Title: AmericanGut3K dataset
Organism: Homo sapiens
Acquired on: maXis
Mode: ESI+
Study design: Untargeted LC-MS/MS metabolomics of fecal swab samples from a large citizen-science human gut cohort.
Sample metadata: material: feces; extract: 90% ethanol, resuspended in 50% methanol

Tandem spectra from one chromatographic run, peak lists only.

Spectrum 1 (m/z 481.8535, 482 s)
{"peaks": [[311.293, 100], [133.085, 30], [312.298, 22], [463.396, 21], [267.270, 20], [89.062, 17], [480.303, 13], [97.105, 9], [311.240, 8], [95.084, 7]]}

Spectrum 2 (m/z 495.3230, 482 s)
{"peaks": [[495.323, 100], [311.295, 43], [312.302, 7], [133.085, 7], [89.059, 6], [267.272, 4], [177.118, 4], [484.326, 2], [87.043, 2]]}

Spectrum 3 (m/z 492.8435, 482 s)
{"peaks": [[311.295, 100], [312.301, 31], [89.059, 13], [133.085, 9], [484.832, 6], [171.139, 5], [484.328, 5], [298.173, 5], [98.986, 5], [351.213, 5]]}

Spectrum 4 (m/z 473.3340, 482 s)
{"peaks": [[311.294, 100], [133.085, 31], [312.298, 20], [177.110, 20], [89.059, 19], [471.334, 18], [146.089, 8], [268.270, 6], [311.247, 6], [227.191, 5]]}

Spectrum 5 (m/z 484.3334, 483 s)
{"peaks": [[311.295, 100], [89.058, 21], [312.297, 21], [481.362, 15], [133.083, 10], [484.327, 8], [166.092, 8], [313.315, 8], [175.139, 8], [173.149, 8]]}

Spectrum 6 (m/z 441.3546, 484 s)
{"peaks": [[441.354, 100], [87.041, 8], [203.134, 6], [439.331, 6], [137.135, 6], [285.260, 5], [291.813, 5], [372.126, 5], [324.299, 5], [439.234, 5]]}

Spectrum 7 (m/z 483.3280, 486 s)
{"peaks": [[483.333, 100], [311.299, 20], [312.296, 6], [191.172, 6], [481.354, 6], [85.099, 5], [81.027, 4], [227.202, 4], [169.193, 4], [123.114, 4]]}

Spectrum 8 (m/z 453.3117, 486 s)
{"peaks": [[311.294, 100], [451.299, 78], [98.985, 65], [424.230, 45], [227.213, 43], [102.068, 41], [107.070, 29], [192.193, 29], [451.788, 29], [248.214, 28]]}

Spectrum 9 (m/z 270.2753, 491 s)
{"peaks": [[253.163, 100], [83.088, 92], [85.096, 85], [99.116, 65]]}

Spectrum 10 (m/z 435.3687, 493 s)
{"peaks": [[98.983, 100], [198.989, 15], [229.002, 11], [433.301, 10], [164.987, 9], [199.984, 8], [153.005, 7], [349.286, 7], [178.992, 7], [433.461, 7]]}

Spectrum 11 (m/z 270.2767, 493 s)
{"peaks": [[270.278, 100], [119.055, 6], [155.067, 5], [148.087, 4], [251.199, 3], [189.115, 3]]}

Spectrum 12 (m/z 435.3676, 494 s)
{"peaks": [[98.983, 100], [433.302, 20], [116.994, 12], [198.989, 10], [231.002, 9], [214.989, 8], [237.183, 7], [390.298, 7], [121.106, 7], [180.102, 6]]}

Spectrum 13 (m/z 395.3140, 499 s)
{"peaks": [[395.312, 100], [393.205, 13], [245.113, 12], [113.057, 10], [249.219, 9], [329.042, 9], [81.068, 8], [265.252, 8], [379.275, 8], [272.825, 8]]}

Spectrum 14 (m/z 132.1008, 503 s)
{"peaks": [[86.096, 100], [132.102, 47]]}

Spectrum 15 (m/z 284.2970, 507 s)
{"peaks": [[284.296, 100], [247.244, 12], [209.202, 7], [133.101, 6], [133.081, 5], [274.905, 5], [84.077, 5], [266.255, 4], [241.276, 4], [265.250, 3]]}

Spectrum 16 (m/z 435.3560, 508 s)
{"peaks": [[98.983, 100], [433.294, 15], [116.992, 10]]}

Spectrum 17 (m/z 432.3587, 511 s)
{"peaks": [[98.983, 100], [192.106, 16], [116.995, 13], [109.099, 13], [191.107, 13], [432.355, 11], [197.010, 10], [194.998, 9], [153.165, 9], [213.008, 9]]}

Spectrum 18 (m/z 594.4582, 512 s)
{"peaks": [[311.296, 100], [594.458, 87], [310.310, 34], [312.294, 12], [327.336, 12], [309.327, 11], [214.142, 10], [592.383, 9], [206.150, 7], [282.290, 7]]}

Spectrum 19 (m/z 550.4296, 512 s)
{"peaks": [[311.294, 100], [550.430, 34], [312.298, 20], [529.500, 15], [81.068, 12], [547.508, 12], [115.108, 10], [117.090, 10], [505.420, 10], [311.210, 9]]}

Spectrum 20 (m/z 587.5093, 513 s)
{"peaks": [[585.447, 100], [585.411, 86], [206.142, 84], [99.079, 57], [233.170, 52], [311.288, 48], [531.088, 37], [289.216, 34], [149.132, 31], [112.118, 30]]}

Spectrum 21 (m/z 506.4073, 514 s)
{"peaks": [[311.297, 100], [312.301, 33], [504.281, 21], [503.326, 19], [97.100, 17], [175.132, 16], [76.018, 11], [462.403, 11], [506.404, 10], [81.068, 9]]}

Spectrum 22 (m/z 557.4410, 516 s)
{"peaks": [[557.439, 100], [555.385, 77], [554.423, 6], [555.333, 4], [133.084, 4], [87.041, 4], [89.061, 3], [538.521, 3]]}

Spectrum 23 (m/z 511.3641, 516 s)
{"peaks": [[511.362, 100], [133.084, 5], [256.270, 3], [201.073, 3], [464.998, 3], [239.147, 3], [508.318, 3], [509.542, 3], [227.206, 3], [300.284, 3]]}

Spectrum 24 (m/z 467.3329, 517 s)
{"peaks": [[467.336, 100], [257.267, 12], [357.063, 12], [173.120, 11], [178.118, 10], [133.087, 10], [361.097, 10], [183.867, 10], [116.068, 9], [465.291, 9]]}

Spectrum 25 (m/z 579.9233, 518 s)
{"peaks": [[311.296, 100], [115.112, 46], [283.262, 32], [577.511, 31], [185.134, 27], [578.407, 20], [265.255, 19], [577.411, 18], [579.923, 17], [115.075, 16]]}

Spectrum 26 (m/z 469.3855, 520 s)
{"peaks": [[469.385, 100], [466.509, 19], [467.332, 17], [467.508, 14], [449.403, 12], [89.060, 10], [467.423, 8], [133.091, 8], [229.049, 7], [421.345, 7]]}

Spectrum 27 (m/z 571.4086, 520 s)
{"peaks": [[173.152, 100], [117.091, 59], [569.409, 58], [185.134, 52], [214.154, 43], [115.110, 42], [227.196, 32], [231.196, 27], [81.032, 20], [422.336, 19]]}

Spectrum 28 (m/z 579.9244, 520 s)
{"peaks": [[311.293, 100], [173.156, 65], [577.522, 45], [101.096, 41], [243.177, 39], [247.247, 35], [81.028, 34], [241.199, 33], [185.133, 31], [135.120, 29]]}

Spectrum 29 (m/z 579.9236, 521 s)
{"peaks": [[173.151, 100], [115.111, 91], [272.194, 40], [118.096, 40], [577.412, 37], [185.135, 33], [116.113, 32], [124.090, 25], [233.179, 25], [266.256, 25]]}

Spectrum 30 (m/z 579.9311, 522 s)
{"peaks": [[579.932, 100], [577.514, 91], [173.154, 67], [115.113, 65], [214.153, 59], [265.251, 56], [117.088, 49], [95.086, 47], [247.240, 41], [577.388, 41]]}

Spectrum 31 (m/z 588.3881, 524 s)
{"peaks": [[227.200, 100], [588.390, 100], [586.411, 39], [585.909, 32], [228.203, 24], [255.227, 17], [585.446, 13], [117.092, 12], [585.415, 12], [308.291, 10]]}

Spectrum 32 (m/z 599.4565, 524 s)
{"peaks": [[599.451, 100], [227.202, 21], [87.043, 11], [203.133, 8], [98.984, 7], [597.382, 5], [175.139, 5], [287.146, 5], [597.439, 5], [89.055, 5]]}

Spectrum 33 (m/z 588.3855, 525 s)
{"peaks": [[588.386, 100], [227.202, 38], [586.402, 19], [585.911, 12], [228.206, 9], [585.443, 9], [291.217, 8], [255.222, 8], [586.863, 6], [585.393, 6]]}

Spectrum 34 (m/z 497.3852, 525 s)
{"peaks": [[497.381, 100], [98.984, 39], [87.039, 14], [435.364, 13], [115.112, 12], [494.474, 12], [176.966, 11], [149.134, 10], [175.155, 9], [118.996, 9]]}

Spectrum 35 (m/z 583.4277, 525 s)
{"peaks": [[227.199, 100], [581.397, 20], [283.265, 16], [580.552, 13], [157.121, 11], [255.235, 9], [515.616, 9], [81.034, 9], [265.252, 9], [89.061, 8]]}

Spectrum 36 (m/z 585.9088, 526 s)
{"peaks": [[227.199, 100], [585.904, 30], [199.167, 20], [175.132, 18], [133.086, 18], [583.428, 14], [255.232, 14], [155.097, 13], [265.242, 13], [117.090, 13]]}

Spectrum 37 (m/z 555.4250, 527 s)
{"peaks": [[555.426, 100], [227.199, 28], [311.292, 6], [553.302, 6], [553.846, 6], [177.112, 5], [552.417, 5], [553.409, 5], [97.064, 5], [389.245, 5]]}

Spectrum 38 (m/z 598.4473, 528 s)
{"peaks": [[87.046, 100], [173.150, 57], [596.546, 49], [115.113, 46], [340.329, 43], [227.207, 41], [115.073, 40], [243.169, 40], [299.061, 39], [299.258, 36]]}

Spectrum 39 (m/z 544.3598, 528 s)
{"peaks": [[544.361, 100], [227.202, 28], [529.493, 18], [228.203, 17], [542.388, 15], [84.093, 12], [541.411, 11], [81.068, 11], [233.187, 9], [133.088, 8]]}

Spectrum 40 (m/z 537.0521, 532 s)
{"peaks": [[282.280, 100], [117.089, 34], [175.131, 27], [186.124, 24], [281.297, 21], [95.087, 13], [270.227, 12], [283.283, 12], [535.283, 12], [89.057, 12]]}

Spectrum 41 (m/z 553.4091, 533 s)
{"peaks": [[553.407, 100], [87.043, 4], [311.297, 3], [551.723, 3], [550.456, 3], [551.528, 2], [265.257, 2], [229.139, 2], [327.200, 2], [296.265, 2]]}

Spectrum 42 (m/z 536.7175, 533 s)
{"peaks": [[282.281, 100], [299.310, 38], [117.089, 19], [273.182, 19], [533.499, 18], [244.162, 15], [311.295, 15], [215.148, 13], [364.177, 13], [233.184, 12]]}

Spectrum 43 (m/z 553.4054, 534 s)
{"peaks": [[553.408, 100], [551.514, 7], [551.370, 3], [551.692, 3], [97.100, 3], [551.630, 2], [282.279, 2], [203.130, 2], [87.042, 2], [551.332, 2]]}

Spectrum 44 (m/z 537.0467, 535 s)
{"peaks": [[282.280, 100], [283.282, 18], [175.130, 13], [285.296, 12], [283.257, 10], [281.297, 10], [186.119, 9], [267.199, 8], [430.363, 8], [81.023, 8]]}

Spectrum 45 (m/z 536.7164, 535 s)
{"peaks": [[282.278, 100], [117.092, 33], [281.296, 23], [175.129, 22], [247.246, 16], [313.204, 15], [137.107, 13], [99.079, 13], [191.110, 13], [221.134, 12]]}

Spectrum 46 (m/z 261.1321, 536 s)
{"peaks": [[261.130, 100], [221.913, 8], [135.120, 8], [231.901, 7], [246.060, 6], [217.157, 5]]}

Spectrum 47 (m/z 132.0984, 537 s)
{"peaks": [[86.095, 100], [132.100, 87], [106.012, 11]]}

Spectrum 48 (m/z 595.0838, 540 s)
{"peaks": [[310.314, 100], [311.314, 28], [117.092, 24], [309.326, 24], [593.496, 21], [227.205, 16], [233.176, 14], [175.130, 12], [311.285, 12], [327.332, 12]]}

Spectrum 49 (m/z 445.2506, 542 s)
{"peaks": [[443.302, 100], [443.331, 84], [95.080, 32], [139.072, 31], [201.130, 25], [403.363, 25], [292.237, 23], [152.082, 21], [308.307, 21], [402.315, 21]]}

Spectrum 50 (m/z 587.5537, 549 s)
{"peaks": [[587.552, 100], [311.292, 18], [585.444, 15], [585.409, 14], [567.560, 14], [399.016, 13], [572.406, 13], [115.108, 11], [255.229, 10], [159.142, 10]]}

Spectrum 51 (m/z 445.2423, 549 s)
{"peaks": [[445.241, 100], [443.336, 35], [443.297, 26], [399.246, 13], [136.104, 11], [183.085, 10], [106.071, 10], [231.139, 10], [165.053, 10], [165.098, 10]]}

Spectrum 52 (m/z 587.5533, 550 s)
{"peaks": [[587.545, 100], [476.177, 11], [311.300, 11], [227.202, 9], [580.909, 7], [137.104, 7], [309.261, 6], [531.359, 6], [585.539, 6], [158.131, 6]]}

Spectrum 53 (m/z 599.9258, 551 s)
{"peaks": [[98.984, 100], [255.234, 44], [227.201, 23], [599.924, 19], [311.313, 19], [597.458, 18], [435.364, 14], [133.088, 14], [213.007, 13], [267.179, 12]]}

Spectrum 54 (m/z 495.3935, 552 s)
{"peaks": [[98.983, 100], [435.360, 26], [87.043, 15], [167.145, 14], [187.031, 14], [493.544, 14], [181.159, 12], [175.126, 12], [453.336, 12], [313.735, 11]]}

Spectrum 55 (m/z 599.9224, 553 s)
{"peaks": [[98.984, 100], [227.198, 36], [255.226, 33], [87.042, 30], [599.919, 21], [435.358, 19], [117.092, 17], [121.065, 17], [267.172, 16], [199.172, 15]]}

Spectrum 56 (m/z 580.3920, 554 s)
{"peaks": [[580.389, 100], [186.125, 24], [179.874, 18], [578.401, 18], [310.309, 16], [312.310, 14], [389.279, 13], [575.398, 13], [89.064, 13], [211.203, 12]]}

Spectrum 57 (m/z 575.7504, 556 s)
{"peaks": [[117.092, 100], [573.360, 56], [175.131, 42], [233.168, 27], [234.176, 19], [389.251, 17], [572.391, 16], [299.249, 15], [173.119, 14], [101.099, 12]]}

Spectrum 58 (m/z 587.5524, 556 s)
{"peaks": [[587.553, 100], [81.028, 6], [311.295, 6], [233.163, 4], [157.132, 4], [117.089, 4], [575.373, 4], [584.449, 4], [393.972, 3], [584.558, 3]]}

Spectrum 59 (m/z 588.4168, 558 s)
{"peaks": [[233.172, 100], [247.825, 75], [215.138, 74], [263.244, 72], [175.135, 49], [585.462, 48], [501.468, 44], [486.480, 42], [145.085, 40], [311.224, 36]]}

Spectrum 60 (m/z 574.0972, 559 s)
{"peaks": [[227.201, 100], [233.174, 15], [186.120, 14], [228.200, 13], [571.411, 13], [117.090, 13], [204.153, 12], [99.081, 7], [108.086, 7], [255.229, 7]]}

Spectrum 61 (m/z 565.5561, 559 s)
{"peaks": [[310.311, 100], [282.280, 95], [283.282, 23], [311.314, 21], [327.339, 19], [299.306, 16], [309.326, 15], [281.295, 9], [300.308, 6], [312.316, 4]]}

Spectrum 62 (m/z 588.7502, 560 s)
{"peaks": [[117.090, 100], [177.130, 96], [585.557, 88], [170.081, 84], [154.074, 80], [123.115, 69], [572.477, 69], [586.419, 67], [157.095, 65], [203.162, 65]]}

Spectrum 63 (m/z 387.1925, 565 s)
{"peaks": [[387.198, 100], [385.255, 28], [385.292, 22], [137.135, 17], [341.194, 11], [283.198, 9], [368.173, 8], [110.069, 8], [266.161, 7], [369.236, 7]]}

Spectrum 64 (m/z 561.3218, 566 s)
{"peaks": [[559.381, 100], [310.311, 82], [282.280, 78], [561.324, 70], [515.324, 29], [283.283, 22], [281.299, 18], [327.333, 17], [559.516, 11], [139.110, 11]]}

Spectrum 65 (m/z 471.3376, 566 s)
{"peaks": [[469.323, 100], [453.310, 66], [98.985, 63], [146.112, 59], [162.082, 59], [307.000, 59], [391.307, 54], [468.449, 54], [83.087, 50], [123.115, 48]]}

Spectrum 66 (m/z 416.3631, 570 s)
{"peaks": [[416.366, 100], [151.076, 57], [205.123, 32], [191.107, 28], [150.063, 22], [132.100, 11], [80.944, 9], [81.068, 8], [414.209, 8], [152.084, 8]]}

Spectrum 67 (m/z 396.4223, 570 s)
{"peaks": [[396.423, 100], [157.122, 18], [133.105, 14], [85.104, 13], [136.119, 11], [353.226, 11], [214.221, 9], [216.179, 9], [317.252, 8], [219.134, 7]]}

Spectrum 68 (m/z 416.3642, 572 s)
{"peaks": [[416.365, 100], [151.074, 46], [152.082, 16], [177.090, 8], [191.106, 8], [341.315, 6], [116.988, 5], [150.048, 5], [150.067, 4], [122.076, 4]]}

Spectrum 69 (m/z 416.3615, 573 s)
{"peaks": [[416.364, 100], [151.074, 37], [177.089, 13], [150.067, 12], [79.004, 8], [205.112, 8], [414.403, 8], [361.417, 7], [408.850, 6], [119.087, 5]]}

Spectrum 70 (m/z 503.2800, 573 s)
{"peaks": [[500.480, 100], [501.369, 44], [399.239, 38], [500.317, 35], [445.366, 33], [457.270, 33], [227.087, 29], [501.504, 29], [165.926, 24], [316.724, 23]]}

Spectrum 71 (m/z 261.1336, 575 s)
{"peaks": [[261.132, 100], [231.026, 25], [210.133, 17], [175.065, 8], [175.086, 7], [90.974, 6], [208.879, 6], [163.151, 5]]}

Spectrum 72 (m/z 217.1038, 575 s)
{"peaks": [[217.105, 100], [148.083, 8], [203.168, 8], [109.077, 6]]}

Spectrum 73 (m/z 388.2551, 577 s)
{"peaks": [[341.194, 100], [386.259, 46], [110.035, 34], [109.065, 29], [287.152, 24], [109.097, 23], [135.115, 23], [386.374, 23], [283.157, 22], [386.292, 22]]}

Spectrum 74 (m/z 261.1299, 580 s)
{"peaks": [[261.131, 100], [231.030, 13], [246.055, 6], [245.061, 6], [228.885, 4]]}

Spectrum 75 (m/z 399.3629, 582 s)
{"peaks": [[399.358, 100], [123.078, 19], [109.066, 17], [353.221, 11], [397.365, 9], [191.143, 8], [141.074, 7], [177.126, 6], [299.260, 6], [397.227, 6]]}

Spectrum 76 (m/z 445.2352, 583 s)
{"peaks": [[445.240, 100], [443.328, 29], [399.233, 20], [439.261, 11], [87.045, 10], [443.203, 10], [225.220, 9], [401.348, 8], [263.234, 8], [137.130, 8]]}

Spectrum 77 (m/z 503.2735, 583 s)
{"peaks": [[501.341, 100], [500.483, 89], [501.498, 56], [457.292, 44], [501.459, 36], [500.976, 32], [149.141, 31], [400.249, 31], [170.050, 29], [429.305, 25]]}

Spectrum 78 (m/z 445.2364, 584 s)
{"peaks": [[445.242, 100], [443.324, 19], [443.297, 13], [154.041, 5], [341.186, 4], [160.975, 4], [159.096, 4], [151.085, 3], [353.228, 3], [295.182, 3]]}

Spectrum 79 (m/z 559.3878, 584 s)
{"peaks": [[559.385, 100], [87.042, 14], [556.366, 13], [262.256, 10], [557.301, 9], [206.147, 8], [124.088, 8], [544.512, 8], [357.062, 8], [556.509, 8]]}

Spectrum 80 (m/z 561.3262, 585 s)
{"peaks": [[561.327, 100], [559.377, 67], [282.281, 23], [124.086, 17], [559.532, 11], [361.706, 10], [266.193, 8], [310.303, 8], [516.331, 8], [544.513, 7]]}

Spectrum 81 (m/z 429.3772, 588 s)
{"peaks": [[165.089, 100], [429.375, 91], [427.301, 77], [205.120, 35], [163.111, 24], [166.092, 16], [83.085, 15], [175.112, 14], [119.056, 13], [190.901, 13]]}

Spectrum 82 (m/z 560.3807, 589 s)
{"peaks": [[560.377, 100], [124.088, 52], [87.042, 49], [558.481, 41], [117.087, 30], [280.231, 25], [149.029, 24], [180.112, 24], [310.319, 24], [372.172, 24]]}

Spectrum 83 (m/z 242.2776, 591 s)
{"peaks": [[85.100, 100], [111.117, 31], [181.157, 24]]}

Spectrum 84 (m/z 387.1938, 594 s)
{"peaks": [[387.199, 100], [385.259, 33], [341.192, 15], [371.220, 11], [384.788, 10], [287.001, 8], [327.259, 8], [337.022, 6], [385.167, 6], [342.201, 6]]}

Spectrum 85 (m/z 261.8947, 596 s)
{"peaks": [[211.884, 100], [192.775, 83], [201.161, 71], [233.185, 69], [238.882, 51], [260.176, 51]]}

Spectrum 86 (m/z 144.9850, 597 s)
{"peaks": [[121.965, 100], [131.958, 14], [103.954, 4], [122.970, 4]]}

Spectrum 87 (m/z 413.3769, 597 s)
{"peaks": [[413.373, 100], [411.202, 14], [97.070, 6], [273.236, 6], [399.236, 6], [390.795, 6], [173.024, 5], [396.374, 5], [355.336, 4], [311.295, 4]]}

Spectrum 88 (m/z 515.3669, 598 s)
{"peaks": [[512.519, 100], [513.370, 98], [470.304, 76], [492.859, 74], [512.394, 74], [288.120, 65], [188.911, 63], [98.982, 54], [247.204, 46], [329.079, 43]]}

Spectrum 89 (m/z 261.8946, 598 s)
{"peaks": [[228.893, 100], [90.977, 58], [260.173, 58], [233.913, 57], [176.063, 45], [124.081, 43], [248.111, 43], [192.873, 38], [243.890, 35], [261.897, 32]]}

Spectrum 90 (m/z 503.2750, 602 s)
{"peaks": [[503.281, 100], [457.278, 17], [500.487, 16], [501.488, 14], [501.346, 12], [134.044, 10], [336.073, 9], [501.299, 9], [175.136, 8], [265.956, 8]]}

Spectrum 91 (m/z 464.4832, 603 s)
{"peaks": [[464.480, 100], [239.148, 23], [422.331, 8], [314.089, 8], [280.212, 8], [198.161, 7], [421.341, 7], [85.098, 6], [89.059, 6], [177.102, 6]]}

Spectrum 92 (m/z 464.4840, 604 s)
{"peaks": [[464.479, 100], [255.234, 9], [423.325, 7], [113.059, 5], [99.114, 5], [352.806, 5], [214.256, 4], [227.191, 4], [421.354, 4], [462.320, 3]]}

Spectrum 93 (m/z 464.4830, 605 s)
{"peaks": [[464.482, 100], [421.339, 8], [462.286, 6], [442.319, 6], [317.148, 6], [462.442, 5], [293.137, 5], [174.102, 5], [322.363, 5], [285.296, 5]]}

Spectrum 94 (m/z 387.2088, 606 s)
{"peaks": [[385.257, 100], [351.236, 42], [385.298, 40], [341.192, 37], [80.938, 34], [85.019, 34], [223.050, 31], [158.967, 30], [299.138, 27], [330.063, 24]]}

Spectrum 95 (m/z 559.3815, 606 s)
{"peaks": [[559.383, 100], [515.317, 20], [557.361, 10], [557.472, 9], [111.122, 8], [267.166, 8], [556.374, 8], [469.307, 7], [491.071, 7], [555.441, 7]]}

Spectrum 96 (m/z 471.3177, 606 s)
{"peaks": [[252.802, 100], [431.400, 83], [213.213, 80], [382.768, 73], [195.125, 71], [340.297, 63], [455.329, 63], [408.241, 56], [469.354, 51], [469.228, 49]]}

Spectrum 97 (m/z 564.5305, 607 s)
{"peaks": [[561.327, 100], [562.327, 67], [264.272, 47], [282.277, 34], [546.524, 25], [311.296, 22], [547.526, 17], [310.312, 16], [298.283, 13], [309.324, 13]]}

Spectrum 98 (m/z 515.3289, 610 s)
{"peaks": [[512.499, 100], [512.363, 88], [176.970, 80], [89.052, 78], [270.308, 78], [305.301, 78], [316.842, 73], [447.297, 68], [513.334, 66], [171.137, 63]]}

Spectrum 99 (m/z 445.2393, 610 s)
{"peaks": [[445.244, 100], [443.300, 23], [399.236, 15], [357.115, 8], [402.983, 8], [403.342, 6], [205.195, 6], [234.982, 6], [319.915, 6], [307.303, 6]]}

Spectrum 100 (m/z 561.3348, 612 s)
{"peaks": [[559.379, 100], [559.516, 38], [559.636, 14], [310.315, 10], [264.265, 10], [457.270, 9], [100.117, 9], [515.322, 8], [209.113, 8], [282.280, 8]]}

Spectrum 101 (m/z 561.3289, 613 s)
{"peaks": [[561.326, 100], [559.378, 86], [559.516, 23], [267.280, 6], [546.508, 5], [515.337, 5], [333.325, 5], [177.107, 4], [330.850, 4], [559.289, 4]]}

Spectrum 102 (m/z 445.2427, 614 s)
{"peaks": [[445.243, 100], [443.298, 16], [443.338, 13], [391.462, 7], [402.243, 6], [402.950, 5], [311.182, 5], [399.246, 5], [249.133, 5], [443.031, 5]]}

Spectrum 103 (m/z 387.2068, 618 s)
{"peaks": [[385.252, 100], [341.186, 62], [128.923, 47], [283.153, 45], [343.272, 40], [316.231, 39], [341.227, 32], [179.181, 28], [89.057, 24], [115.962, 24]]}

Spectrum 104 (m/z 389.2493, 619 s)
{"peaks": [[387.204, 100], [389.250, 72], [341.201, 13], [375.296, 13], [81.073, 9], [87.043, 9], [177.099, 7], [387.275, 6]]}

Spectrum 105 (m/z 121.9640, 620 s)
{"peaks": [[121.965, 100], [122.098, 10], [122.054, 7], [121.063, 5]]}

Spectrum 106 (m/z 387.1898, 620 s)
{"peaks": [[341.195, 100], [385.254, 59], [385.286, 32], [137.054, 27], [230.942, 24], [97.066, 21], [198.998, 20], [191.182, 19], [339.184, 19], [304.980, 18]]}

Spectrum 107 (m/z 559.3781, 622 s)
{"peaks": [[557.364, 100], [87.043, 87], [556.385, 79], [123.102, 66], [515.313, 56], [229.219, 50], [517.322, 46], [539.396, 46], [168.069, 44], [457.284, 44]]}

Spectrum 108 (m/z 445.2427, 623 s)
{"peaks": [[445.241, 100], [443.336, 25], [399.236, 16], [443.299, 11], [425.305, 8], [167.077, 7], [443.263, 7], [443.378, 6], [353.229, 5], [241.018, 5]]}

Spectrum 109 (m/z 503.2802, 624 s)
{"peaks": [[503.282, 100], [501.500, 19], [500.483, 15], [334.346, 8], [122.071, 7], [137.095, 5], [458.277, 5], [305.219, 5], [457.274, 5], [175.131, 5]]}

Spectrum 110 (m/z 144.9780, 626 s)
{"peaks": [[121.964, 100], [131.962, 13], [123.966, 5]]}

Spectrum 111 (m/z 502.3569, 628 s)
{"peaks": [[500.483, 100], [457.285, 88], [311.299, 55], [316.193, 49], [299.145, 48], [311.266, 47], [222.022, 45], [223.041, 44], [312.124, 39], [133.085, 36]]}

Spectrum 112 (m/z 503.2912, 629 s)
{"peaks": [[311.306, 100], [339.090, 79], [500.479, 64], [141.070, 61], [411.288, 52], [457.269, 47], [191.003, 45], [362.388, 41], [385.113, 39], [501.471, 39]]}

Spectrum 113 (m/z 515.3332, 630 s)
{"peaks": [[98.988, 100], [164.041, 98], [469.310, 88], [490.488, 76], [236.992, 71], [395.256, 69], [256.263, 64], [313.295, 62], [457.353, 62], [234.104, 60]]}

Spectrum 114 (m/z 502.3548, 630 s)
{"peaks": [[502.351, 100], [500.470, 92], [457.271, 74], [399.242, 69], [385.120, 50], [499.354, 47], [294.177, 46], [325.233, 46], [499.409, 46], [171.011, 45]]}
